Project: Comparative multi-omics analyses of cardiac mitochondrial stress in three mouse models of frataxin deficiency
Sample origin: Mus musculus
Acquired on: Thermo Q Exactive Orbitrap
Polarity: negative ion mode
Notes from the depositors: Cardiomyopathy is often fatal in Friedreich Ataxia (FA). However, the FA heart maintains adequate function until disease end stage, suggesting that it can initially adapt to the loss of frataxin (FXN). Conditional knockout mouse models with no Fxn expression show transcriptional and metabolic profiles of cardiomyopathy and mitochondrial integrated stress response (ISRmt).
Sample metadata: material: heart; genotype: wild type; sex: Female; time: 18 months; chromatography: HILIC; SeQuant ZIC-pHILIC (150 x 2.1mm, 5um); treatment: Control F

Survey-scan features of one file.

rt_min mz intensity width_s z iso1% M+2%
13.39 685.006 5.8e4 15 - - -
13.39 622.080 4.1e4 11 - - -
13.39 587.030 3.8e4 14 - - -
13.39 172.098 2.6e4 173 - - -
13.39 106.041 2.4e4 249 - - -
13.39 119.025 2.3e4 74 - - -
13.39 782.982 2.2e4 14 - - -
13.39 171.041 1.7e4 11 - - -
13.39 195.066 1.5e4 9 - - -
13.41 237.098 3.0e4 286 - - -
13.41 212.980 2.3e4 13 - - -
13.41 119.039 1.5e4 13 - - -
13.43 536.069 5.0e4 15 - - -
13.43 574.935 2.5e4 13 - - -
13.43 136.007 2.3e4 14 - - -
13.43 117.015 1.8e4 13 - - -
13.43 186.041 1.8e4 22 - - -
13.45 358.948 4.5e4 13 - - -
13.45 182.997 3.9e4 15 - - -
13.45 519.052 3.8e4 12 - - -
13.45 146.009 3.0e4 14 - - -
13.45 197.045 2.0e4 12 - - -
13.45 98.036 1.7e4 9 - - -
13.47 378.981 4.8e4 15 - - -
13.47 163.018 3.2e4 13 - - -
13.47 454.976 2.4e4 15 - - -
13.49 296.008 9.6e4 36 - - -
13.49 254.913 4.7e4 18 - - -
13.49 476.958 3.7e4 15 - - -
13.49 341.025 3.0e4 10 - - -
13.49 137.987 2.8e4 86 - - -
13.49 181.091 2.4e4 79 - - -
13.49 181.050 2.4e4 262 - - -
13.49 178.884 2.0e4 15 - - -
13.49 334.880 1.8e4 12 - - -
13.49 125.061 1.7e4 18 - - -
13.52 349.054 2.6e4 12 - - -
13.52 181.947 1.7e4 18 - - -
13.54 280.013 3.9e4 18 - - -
13.54 274.872 2.7e4 13 - - -
13.54 72.009 2.3e4 248 - - -
13.54 377.013 2.2e4 9 - - -
13.54 194.900 2.0e4 10 - - -
13.54 170.997 1.9e4 14 - - -
13.54 135.056 1.8e4 42 - - -
13.54 414.858 1.8e4 18 - - -
13.54 195.041 1.7e4 6 - - -
13.54 201.077 1.7e4 12 - - -
13.54 427.025 1.6e4 17 - - -
13.54 89.046 1.6e4 19 - - -
13.54 183.041 1.4e4 10 - - -
13.56 742.068 1.2e5 14 1 22 -
13.56 402.995 9.0e4 16 - - -
13.56 564.063 3.1e4 13 - - -
13.56 840.044 2.4e4 12 - - -
13.56 238.981 2.2e4 30 - - -
13.56 117.929 1.8e4 19 - - -
13.56 121.004 1.7e4 12 - - -
13.56 119.039 1.6e4 6 - - -
13.58 314.019 1.2e5 30 - - -
13.58 263.475 9.1e4 28 - - -
13.58 298.932 3.7e4 24 - - -
13.58 467.044 2.5e4 9 - - -
13.60 190.026 2.3e4 141 - - -
13.60 299.006 1.8e4 13 - - -
13.62 306.940 1.1e5 17 - - -
13.62 117.024 1.8e4 17 - - -
13.65 326.973 5.4e4 14 - - -
13.65 506.992 4.6e4 28 - - -
13.65 587.979 4.1e4 33 - - -
13.65 625.947 2.9e4 18 - - -
13.65 422.026 2.9e4 12 - - -
13.65 348.955 2.2e4 6 - - -
13.65 263.976 2.2e4 27 - - -
13.65 145.041 2.2e4 240 - - -
13.65 328.937 1.9e4 9 - - -
13.65 527.970 1.9e4 14 - - -
13.65 603.963 1.9e4 15 - - -
13.65 207.024 1.6e4 9 - - -
13.65 330.871 1.5e4 13 - - -
13.67 338.066 1.3e5 20 - - -
13.67 304.991 2.9e4 14 - - -
13.69 128.038 5.9e4 8 - - -
13.69 228.996 5.8e4 14 - - -
13.69 415.037 5.0e4 13 - - -
13.69 98.966 4.2e4 120 - - -
13.69 109.007 3.6e4 12 - - -
13.71 152.986 1.2e5 18 - - -
13.71 293.486 5.3e4 30 - - -
13.71 135.024 3.5e4 27 - - -
13.71 243.062 3.0e4 58 - - -
13.71 177.048 2.8e4 82 - - -
13.71 128.040 2.0e4 51 - - -
13.71 144.038 1.8e4 6 - - -
13.71 119.039 1.6e4 17 - - -
13.71 135.037 1.6e4 13 - - -
13.73 272.000 2.2e4 8 - - -
13.73 288.084 2.0e4 14 - - -
13.73 231.006 1.8e4 47 - - -
13.73 284.268 1.7e4 39 - - -
